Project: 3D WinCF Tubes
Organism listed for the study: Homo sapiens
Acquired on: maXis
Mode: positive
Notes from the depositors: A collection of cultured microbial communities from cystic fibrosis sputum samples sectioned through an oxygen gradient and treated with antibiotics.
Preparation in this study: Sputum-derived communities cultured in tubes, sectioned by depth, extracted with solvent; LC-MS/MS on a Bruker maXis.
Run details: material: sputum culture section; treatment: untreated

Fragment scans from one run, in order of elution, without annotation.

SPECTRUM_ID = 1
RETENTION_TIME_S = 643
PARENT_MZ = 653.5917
86.1048; 14%
341.3518; 25%
342.3591; 13%
367.3685; 31%
372.9978; 13%
586.2708; 12%
605.5963; 40%
621.3949; 16%
640.2829; 13%
653.5938; 100%

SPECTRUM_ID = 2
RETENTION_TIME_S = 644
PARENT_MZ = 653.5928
95.0842; 9%
118.0783; 10%
293.2044; 11%
341.3512; 17%
342.3514; 15%
367.3628; 21%
368.3740; 12%
605.5942; 14%
606.5928; 24%
653.5925; 100%

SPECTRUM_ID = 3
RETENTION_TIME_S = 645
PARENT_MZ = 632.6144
87.0943; 9%
137.1261; 9%
341.3442; 9%
350.3385; 32%
351.3451; 14%
367.3664; 100%
368.3672; 30%
629.5887; 40%
630.5770; 25%
632.6107; 21%

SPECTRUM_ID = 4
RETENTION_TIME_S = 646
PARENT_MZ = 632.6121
86.0937; 11%
131.0677; 11%
349.2316; 11%
350.3380; 31%
351.3612; 12%
367.3646; 100%
368.3682; 18%
471.3289; 10%
629.5847; 37%
632.6088; 21%

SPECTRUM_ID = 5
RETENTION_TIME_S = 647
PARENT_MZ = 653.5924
117.0869; 7%
119.0830; 7%
283.2635; 7%
341.3484; 19%
342.3521; 7%
367.3670; 21%
438.6950; 7%
605.5938; 19%
606.5907; 13%
653.5906; 100%

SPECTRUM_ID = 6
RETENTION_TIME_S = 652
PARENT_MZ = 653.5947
137.1356; 4%
247.2379; 5%
282.2928; 4%
308.0839; 5%
341.3507; 5%
342.3581; 4%
367.3712; 10%
368.3724; 8%
605.5966; 10%
653.5902; 100%

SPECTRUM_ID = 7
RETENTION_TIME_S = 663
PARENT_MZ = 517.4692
124.0833; 24%
134.9981; 11%
146.9484; 16%
252.8753; 12%
273.1045; 16%
298.2792; 12%
413.2408; 16%
480.6901; 12%
515.3575; 26%
517.4683; 100%

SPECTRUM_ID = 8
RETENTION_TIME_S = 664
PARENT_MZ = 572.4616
270.2395; 100%
271.2433; 25%
295.1206; 17%
343.8430; 17%
350.3070; 59%
351.3078; 50%
351.3482; 18%
430.3241; 18%
569.5940; 21%
572.4608; 75%

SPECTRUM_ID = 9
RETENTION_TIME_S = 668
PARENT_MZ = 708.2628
120.9622; 10%
164.0060; 19%
184.0713; 33%
185.0738; 11%
549.4868; 11%
651.2028; 10%
667.2388; 100%
668.2411; 32%
669.2367; 47%
670.2390; 18%

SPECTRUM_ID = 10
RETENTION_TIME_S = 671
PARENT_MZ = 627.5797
86.0920; 13%
260.1554; 11%
297.0097; 9%
311.1454; 10%
312.2931; 9%
319.2264; 9%
348.9426; 9%
367.3660; 25%
399.2330; 9%
627.5782; 100%

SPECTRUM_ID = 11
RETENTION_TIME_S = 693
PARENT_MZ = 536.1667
167.0526; 20%
221.0833; 26%
250.2522; 23%
281.0493; 50%
282.2765; 100%
299.0588; 65%
299.2992; 27%
300.0599; 21%
359.0269; 23%
415.0364; 28%

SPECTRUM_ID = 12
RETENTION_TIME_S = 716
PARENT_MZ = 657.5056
117.0871; 6%
137.1290; 6%
157.0944; 5%
176.1661; 7%
245.1548; 5%
321.2295; 5%
375.2477; 14%
377.2605; 9%
463.3021; 6%
657.5054; 100%

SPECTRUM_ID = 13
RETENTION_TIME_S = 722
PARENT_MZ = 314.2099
85.9735; 19%
146.0600; 27%
147.0607; 15%
175.0583; 100%
186.0497; 21%
188.0639; 19%
189.0663; 21%
256.1402; 17%
279.2275; 16%
314.2087; 22%

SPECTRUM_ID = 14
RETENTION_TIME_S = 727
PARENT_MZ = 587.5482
216.1813; 18%
261.1707; 14%
302.2126; 13%
314.2249; 15%
372.3615; 14%
381.4580; 13%
389.3373; 15%
474.3169; 16%
584.6108; 18%
587.5430; 100%

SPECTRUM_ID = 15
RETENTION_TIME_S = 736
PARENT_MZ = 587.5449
53.9647; 18%
150.0583; 17%
165.0177; 17%
182.0344; 19%
226.9449; 19%
267.2023; 17%
283.2755; 17%
388.1993; 17%
426.4114; 20%
587.5457; 100%

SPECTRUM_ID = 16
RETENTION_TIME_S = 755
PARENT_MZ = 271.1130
107.0583; 9%
146.0565; 20%
147.0631; 19%
148.0840; 23%
159.0650; 14%
160.0912; 9%
175.0606; 100%
186.0521; 18%
188.0670; 26%
189.1112; 9%

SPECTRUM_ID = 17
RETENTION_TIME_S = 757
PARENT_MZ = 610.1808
221.0793; 47%
239.0910; 40%
266.9945; 33%
282.0469; 41%
285.0069; 51%
299.0612; 76%
300.0622; 38%
355.0673; 100%
356.0657; 80%
357.0638; 38%

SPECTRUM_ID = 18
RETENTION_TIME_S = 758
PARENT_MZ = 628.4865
86.0935; 12%
92.9771; 15%
104.9994; 14%
162.0468; 16%
233.0951; 12%
545.4330; 12%
560.4957; 100%
561.5020; 36%
625.5562; 19%
626.5576; 26%

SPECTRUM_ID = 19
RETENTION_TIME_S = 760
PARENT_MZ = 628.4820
313.2697; 6%
371.2159; 5%
470.2172; 4%
560.4948; 100%
561.4984; 47%
562.4939; 5%
562.5382; 4%
625.5559; 14%
626.5681; 11%

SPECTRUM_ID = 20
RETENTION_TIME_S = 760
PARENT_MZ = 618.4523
80.9448; 11%
242.2759; 14%
332.0414; 11%
336.3223; 12%
343.2296; 12%
367.3527; 11%
426.1176; 12%
560.4966; 100%
561.5020; 42%
616.5771; 14%

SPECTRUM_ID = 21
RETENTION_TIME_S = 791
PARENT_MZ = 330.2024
83.0536; 28%
107.0555; 50%
124.0840; 100%
133.0762; 28%
148.0847; 60%
149.0836; 26%
165.1101; 42%
206.1408; 24%
207.1202; 60%
230.1379; 34%
